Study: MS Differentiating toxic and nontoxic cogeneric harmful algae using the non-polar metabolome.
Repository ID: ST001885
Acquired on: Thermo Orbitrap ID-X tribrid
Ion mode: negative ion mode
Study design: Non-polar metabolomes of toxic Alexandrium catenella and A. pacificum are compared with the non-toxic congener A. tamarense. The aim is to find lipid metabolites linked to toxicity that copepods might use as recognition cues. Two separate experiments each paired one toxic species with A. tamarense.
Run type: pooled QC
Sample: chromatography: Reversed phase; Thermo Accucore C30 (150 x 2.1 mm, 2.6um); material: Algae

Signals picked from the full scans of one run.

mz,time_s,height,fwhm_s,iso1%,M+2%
658.508,285,6.9e5,5,43,-
769.547,285,4.9e5,8,57,19
829.522,285,1.6e5,6,58,-
924.657,286,5.6e5,6,62,25
939.911,286,1.3e5,4,85,-
867.545,286,2.8e5,6,47,-
514.460,286,2.3e5,7,41,-
1249.942,286,1.7e5,4,70,-
1240.020,286,1.2e5,3,70,-
565.456,287,4.8e5,6,44,-
699.476,287,4.3e5,5,64,34
684.524,287,3.4e5,8,-,-
963.626,287,3.1e5,5,57,-
795.563,287,2.4e5,6,50,-
709.505,287,7.7e5,4,48,13
1161.976,287,6.9e5,4,74,29
855.537,287,4.6e5,6,40,-
654.531,287,2.4e5,4,36,-
686.477,287,2.2e5,4,50,-
823.482,287,1.6e5,7,-,-
676.484,288,7.1e5,5,-,-
752.515,288,4.6e5,5,-,-
627.465,288,2.6e5,5,45,-
1085.945,288,1.9e5,4,74,-
789.529,288,1.9e5,6,59,37
633.473,288,1.8e5,4,64,-
567.510,288,1.7e5,4,-,-
1325.974,288,1.5e5,4,75,-
563.504,288,1.4e5,8,-,-
856.579,288,1.3e5,4,51,-
975.955,289,5.8e5,3,75,28
917.544,289,4.1e5,4,50,-
830.592,289,3.6e5,5,55,-
745.468,289,2.9e5,5,54,-
1124.660,289,2.3e5,5,79,35
923.525,289,1.5e5,6,-,-
685.527,289,1.5e5,9,-,-
663.629,289,3.3e5,4,40,-
661.614,289,3.2e5,6,47,-
705.640,289,1.5e5,15,63,-
853.620,289,1.5e5,4,-,-
493.464,289,1.5e5,7,-,-
529.427,289,1.4e5,3,-,-
1027.565,289,1.4e5,3,58,-
979.667,289,1.4e5,4,62,-
590.515,289,1.3e5,3,-,-
537.018,289,1.2e5,35,-,-
702.500,290,5.9e5,5,-,-
843.527,290,4.8e5,4,43,16
513.457,290,2.7e5,4,-,-
704.508,290,2.3e5,5,50,-
581.457,290,2.2e5,4,40,-
842.555,290,2.1e5,5,51,-
659.489,290,1.8e5,4,48,-
693.640,290,1.6e5,4,52,-
1765.951,290,1.5e5,70,-,-
1275.958,290,1.4e5,3,85,-
626.492,290,1.3e5,5,49,-
218.989,290,1.3e5,34,-,-
791.652,290,5.8e5,4,58,15
637.461,290,3.2e5,5,31,-
591.472,290,1.7e5,5,-,-
1067.647,290,1.3e5,5,75,-
248.961,291,4.4e5,8,-,-
771.484,291,2.3e5,6,-,-
844.571,291,1.6e5,5,53,-
299.099,291,5.1e5,27,-,-
689.500,291,1.4e5,7,-,-
750.498,291,1.2e5,6,-,-
1035.643,292,2.8e5,8,68,-
677.515,292,2.4e5,4,40,-
373.010,292,2.2e5,34,-,-
903.582,292,4.1e5,5,58,23
729.531,292,2.7e5,6,48,-
593.082,292,1.3e5,13,-,-
213.015,292,1.3e5,10,-,-
825.566,293,2.0e5,5,57,-
775.507,293,1.3e5,4,59,-
857.594,294,1.7e5,12,-,-
391.001,294,1.6e5,33,-,-
829.544,294,1.2e5,4,37,-
750.529,295,3.5e5,5,42,-
341.004,295,1.8e5,30,-,-
606.510,295,1.4e5,5,49,-
1013.550,296,2.9e5,6,70,28
738.498,296,1.7e5,4,38,-
212.911,296,1.5e5,22,-,-
1206.862,296,1.4e5,4,65,-
276.992,296,1.3e5,29,-,-
435.007,296,1.2e5,35,-,-
991.631,296,4.3e5,14,71,24
692.508,296,3.0e5,4,33,-
1107.703,296,2.2e5,7,83,25
845.598,296,1.7e5,4,-,-
971.554,296,1.5e5,6,69,-
967.508,296,1.2e5,4,74,-
624.521,297,5.4e5,6,44,-
810.276,297,1.8e5,5,36,-
721.468,297,3.2e5,6,38,-
159.975,297,2.0e5,26,-,-
627.465,297,1.8e5,7,48,-
614.492,297,1.7e5,4,-,-
652.484,298,4.2e5,5,-,-
308.998,298,1.8e5,47,-,-
803.545,298,1.3e5,4,-,-
870.548,299,3.6e5,6,61,18
791.652,299,1.7e5,4,50,-
938.536,299,1.5e5,6,48,-
699.476,300,3.0e5,4,46,26
345.104,300,2.7e5,27,-,-
856.541,300,2.6e5,6,-,-
923.525,300,1.7e5,6,42,-
709.505,300,1.7e5,6,47,-
192.989,300,1.5e5,40,-,-
673.460,300,1.4e5,5,-,-
580.494,300,5.3e5,5,44,-
823.483,300,2.0e5,6,55,-
637.462,300,1.6e5,5,-,-
768.480,300,1.2e5,5,-,-
703.563,300,1.2e5,4,46,-
700.492,301,1.6e5,4,-,-
855.537,301,4.1e5,6,-,-
622.586,301,2.7e5,11,-,-
955.667,301,2.5e5,5,67,-
752.516,301,2.2e5,6,-,-
661.614,301,2.0e5,13,-,-
663.630,301,1.8e5,14,55,-
241.011,301,1.3e5,33,-,-
693.640,302,1.4e5,9,-,-
821.500,302,1.4e5,3,-,-
680.628,302,1.3e5,8,-,-
606.510,302,1.9e5,7,-,-
739.516,302,1.7e5,10,56,-
814.561,302,1.7e5,5,53,-
726.500,302,1.6e5,7,-,-
727.496,303,7.0e5,7,42,11
988.710,303,2.7e5,8,79,24
563.504,303,1.9e5,8,-,-
695.522,303,1.2e5,4,-,-
799.558,303,2.0e5,7,71,-
259.002,303,1.8e5,24,-,-
433.012,303,1.2e5,20,-,-
1013.550,304,2.2e5,4,80,-
523.474,304,1.4e5,15,46,-
770.488,304,1.4e5,6,-,-
771.484,305,6.2e5,6,45,13
659.489,305,3.7e5,4,-,-
999.535,305,3.2e5,7,70,22
716.524,305,2.8e5,7,40,-
655.515,305,2.7e5,4,46,-
1301.975,305,2.2e5,4,92,-
1069.663,305,1.6e5,4,71,-
419.032,305,1.4e5,39,-,-
706.563,305,1.4e5,4,60,-
635.598,305,4.4e5,6,42,-
921.576,305,3.0e5,4,63,-
677.584,305,2.9e5,6,41,18
818.592,305,2.4e5,4,35,-
773.467,305,1.8e5,6,-,-
681.531,305,1.4e5,4,50,-
1069.613,305,1.3e5,5,62,-
1045.682,305,1.3e5,13,-,-
809.579,306,4.5e5,5,46,-
1005.683,306,3.5e5,4,87,30
605.588,306,2.7e5,6,47,-
993.647,306,2.4e5,13,-,-
662.536,306,1.5e5,4,46,-
787.558,306,1.4e5,4,56,-
801.565,307,4.4e5,5,41,-
1173.292,307,8.0e5,4,86,78
703.599,307,3.2e5,5,49,-
341.145,307,1.7e5,28,-,-
1005.635,307,1.3e5,4,61,-
1035.643,308,6.9e5,5,70,25
639.484,308,3.8e5,5,33,-
797.499,308,2.0e5,4,53,-
981.524,308,1.9e5,6,77,-
779.652,308,4.1e5,4,40,13
844.607,308,2.5e5,4,53,-
728.516,308,1.8e5,6,-,-
789.625,308,1.5e5,6,52,-
799.482,309,1.3e5,4,-,-
728.475,310,1.5e5,4,-,-
465.018,310,1.3e5,16,-,-
447.028,310,1.3e5,19,-,-
774.465,310,2.4e5,4,38,-
769.547,310,1.4e5,4,53,-
951.592,310,1.4e5,8,-,-
660.488,311,5.7e5,5,46,-
805.668,311,3.7e5,5,70,18
1080.697,311,2.1e5,5,63,25
437.023,311,1.7e5,37,-,-
613.331,311,1.6e5,7,72,-
721.468,311,1.4e5,3,-,-
1227.670,312,4.5e5,6,74,31
686.503,312,2.0e5,6,41,-
423.007,312,1.4e5,45,-,-
831.572,312,1.4e5,3,-,-
785.566,312,6.3e5,5,45,10
653.480,312,4.3e5,4,44,-
627.464,312,3.2e5,5,43,-
753.555,312,1.9e5,4,52,-
853.554,312,1.8e5,4,63,74
649.513,313,4.8e5,4,47,-
749.534,313,2.8e5,6,50,-
695.504,313,3.4e5,4,40,-
405.017,313,1.8e5,32,-,-
584.525,314,6.1e5,5,43,-
642.531,314,5.4e5,4,35,-
571.497,314,3.1e5,4,39,42
719.656,314,2.5e5,20,54,-
994.650,314,2.0e5,14,-,-
800.553,314,1.4e5,3,-,-
1086.649,314,1.3e5,4,72,-
1066.655,315,7.4e5,3,75,26
1018.661,315,7.1e5,5,76,23
1279.973,315,4.1e5,3,65,-
511.486,315,2.0e5,4,-,-
731.594,315,1.8e5,5,36,-
844.571,315,1.6e5,4,60,-
828.579,315,1.5e5,6,73,-
638.536,315,1.5e5,6,-,-
577.520,315,1.5e5,6,-,-
891.600,315,1.3e5,4,60,-
1253.974,315,6.6e5,4,95,43
1252.977,315,1.9e5,3,-,-
940.645,315,1.9e5,6,72,-
1225.982,315,1.9e5,2,100,-
667.515,315,1.8e5,3,-,-
411.384,315,1.3e5,8,-,-
981.524,315,1.3e5,7,-,-
1115.609,316,2.1e5,4,70,-
1626.110,316,2.0e5,4,108,76
625.460,316,1.6e5,3,-,-
653.499,316,1.4e5,3,-,-
856.639,316,1.4e5,5,-,-
622.541,316,1.3e5,3,-,-
1491.061,316,5.4e5,3,40,25
736.535,316,4.2e5,4,40,-
1490.057,316,3.5e5,3,-,-
658.518,316,3.1e5,4,-,-
764.581,316,2.7e5,6,60,-
659.522,316,2.2e5,2,-,-
1859.206,316,1.8e5,4,134,-
660.515,316,1.3e5,4,-,-
855.636,316,1.3e5,5,-,-
1577.078,317,4.5e5,3,116,109
970.523,317,2.3e5,2,-,-
746.487,317,1.8e5,4,-,-
1177.724,317,1.8e5,4,86,-
747.484,317,6.7e5,4,44,-
173.435,317,2.5e5,8,-,-
1542.023,317,1.7e5,3,126,-
952.517,317,1.4e5,4,-,-
945.202,317,1.3e5,5,-,-
961.963,317,1.3e5,3,-,-
1090.507,317,1.2e5,6,-,-
782.525,318,4.4e5,4,45,-
997.519,318,2.0e5,4,-,-
1931.052,318,1.6e5,3,59,-
1699.094,318,1.6e5,4,124,94
1684.083,318,1.5e5,6,95,70
1572.042,318,2.2e5,4,-,-
1132.826,319,1.7e5,5,64,-
1725.108,320,5.9e5,5,122,86
1382.771,320,3.1e5,6,76,-
1836.061,320,2.1e5,4,160,-
1089.504,320,1.7e5,7,-,-
773.500,320,1.6e5,3,-,-
801.565,320,1.5e5,4,-,-
1570.037,320,3.2e5,4,87,-
1069.666,320,1.9e5,6,83,-
705.512,321,3.4e5,5,44,-
884.564,321,3.7e5,5,60,-
722.503,321,2.2e5,4,47,-
1517.057,321,2.2e5,3,131,91
1696.086,321,1.6e5,2,105,59
998.523,321,1.2e5,8,-,-
1479.043,322,3.4e5,2,72,52
676.513,322,2.5e5,4,-,-
598.497,322,2.4e5,3,-,-
1593.042,322,1.3e5,4,-,-
684.487,322,1.3e5,4,-,-
905.652,322,6.0e5,4,61,23
694.563,322,3.9e5,4,41,-
719.656,322,2.5e5,12,47,-
1878.056,322,2.2e5,5,175,-
649.614,322,2.0e5,6,51,-
621.582,322,1.9e5,6,-,-
560.481,322,1.7e5,3,-,-
831.559,322,1.4e5,3,-,-
900.658,323,7.6e5,5,63,19
800.626,323,5.4e5,4,49,21
1354.005,323,4.7e5,5,99,52
775.558,323,4.7e5,4,56,-
591.572,323,2.9e5,5,-,-
787.552,323,2.2e5,3,60,-
605.588,323,1.9e5,13,-,-
694.524,323,1.3e5,2,-,-
1060.718,323,1.2e5,6,-,-
1326.013,323,7.6e5,4,91,46
799.482,323,5.8e5,6,55,19
796.503,323,3.6e5,4,-,-
1380.005,323,2.3e5,3,121,61
159.975,323,2.2e5,6,-,-
156.981,323,1.3e5,6,-,-
1353.009,323,1.3e5,4,-,-
580.531,323,1.2e5,4,-,-
781.562,323,1.2e5,4,-,-
481.427,324,6.6e5,4,36,-
667.515,324,2.8e5,4,37,-
1059.494,324,2.3e5,7,-,-
929.493,324,2.1e5,6,70,-
1121.934,324,2.0e5,4,84,-
616.507,324,1.9e5,4,-,-
255.233,324,1.6e5,4,-,-
1405.952,324,1.4e5,3,96,-
1037.512,325,8.2e5,6,86,-
991.505,325,5.2e5,7,76,19
828.593,325,4.2e5,8,30,-
1275.887,325,2.2e5,7,90,-
923.508,325,2.0e5,6,91,54
779.725,325,1.5e5,6,51,-
1084.504,325,1.5e5,5,88,-
507.443,325,1.4e5,5,-,-
1608.046,325,1.3e5,4,-,-
959.496,325,5.7e5,5,69,41
1894.048,325,5.2e5,3,146,-
172.830,325,1.7e5,6,-,-
971.665,325,1.3e5,8,76,-
869.561,326,8.0e5,6,45,19
1060.497,326,1.6e5,8,-,-
827.589,326,7.3e5,9,-,-
913.534,326,4.0e5,4,74,-
1352.028,326,3.2e5,5,124,64
1083.502,326,2.1e5,5,-,-
168.836,326,1.7e5,6,-,-
818.564,326,1.5e5,4,-,-
1609.051,326,1.3e5,6,-,-
691.599,327,6.9e5,6,63,-
791.545,327,6.4e5,5,48,36
1041.581,327,2.9e5,7,60,29
1007.866,327,2.6e5,4,77,-
1013.514,327,1.5e5,6,-,-
606.591,327,1.3e5,5,-,-
170.833,327,2.9e5,5,-,-
173.435,327,2.3e5,4,-,-
858.595,327,2.2e5,5,54,-
1634.067,327,2.0e5,4,125,-
1019.663,327,1.7e5,7,69,-
953.552,327,1.7e5,11,-,-
995.663,327,1.7e5,9,59,-
825.498,328,5.4e5,7,-,-
467.284,328,3.9e5,6,25,-
367.358,328,3.3e5,6,33,-
634.561,328,2.1e5,4,29,-
1305.899,328,1.7e5,3,78,-
1157.752,328,1.4e5,10,84,-
523.511,328,1.3e5,12,-,-
1378.044,328,2.8e5,5,122,-
1380.021,328,2.1e5,5,74,60
1763.097,328,1.8e5,2,46,-
577.520,328,1.4e5,8,-,-
735.589,328,1.4e5,4,60,-
717.615,329,6.5e5,6,62,17
1273.874,329,3.5e5,4,84,-
1033.881,329,3.4e5,5,69,-
633.557,329,4.5e5,5,-,-
826.501,329,3.2e5,8,31,-
1618.036,329,2.0e5,4,128,71
954.515,329,1.9e5,4,-,-
1406.038,330,2.6e5,4,76,44
761.605,330,1.6e5,4,-,-
881.575,331,7.7e5,5,70,22
827.539,331,6.0e5,4,64,29
880.579,331,2.1e5,4,-,-
707.656,331,1.7e5,9,52,-
537.490,331,1.2e5,11,-,-
595.542,331,2.2e5,6,46,-
947.678,331,1.6e5,9,-,-
1019.501,331,1.3e5,3,61,-
823.515,332,3.4e5,6,48,-
248.961,332,2.6e5,8,-,-
951.546,332,2.4e5,5,-,-
858.548,332,1.3e5,5,46,-
345.104,332,2.2e5,7,-,-
952.548,333,2.9e5,10,-,-
299.099,333,3.6e5,12,-,-
884.564,334,6.5e5,6,53,14
694.563,334,2.7e5,6,44,-
405.071,334,1.3e5,7,-,-
697.468,335,6.2e5,3,44,-
970.545,335,3.5e5,4,50,-
719.594,335,2.2e5,6,56,-
645.495,335,2.0e5,5,38,-
799.582,335,1.6e5,5,42,-
988.710,335,1.4e5,6,53,-
1035.532,335,1.2e5,5,-,-
691.501,336,6.5e5,4,42,-
789.565,336,5.5e5,4,32,-
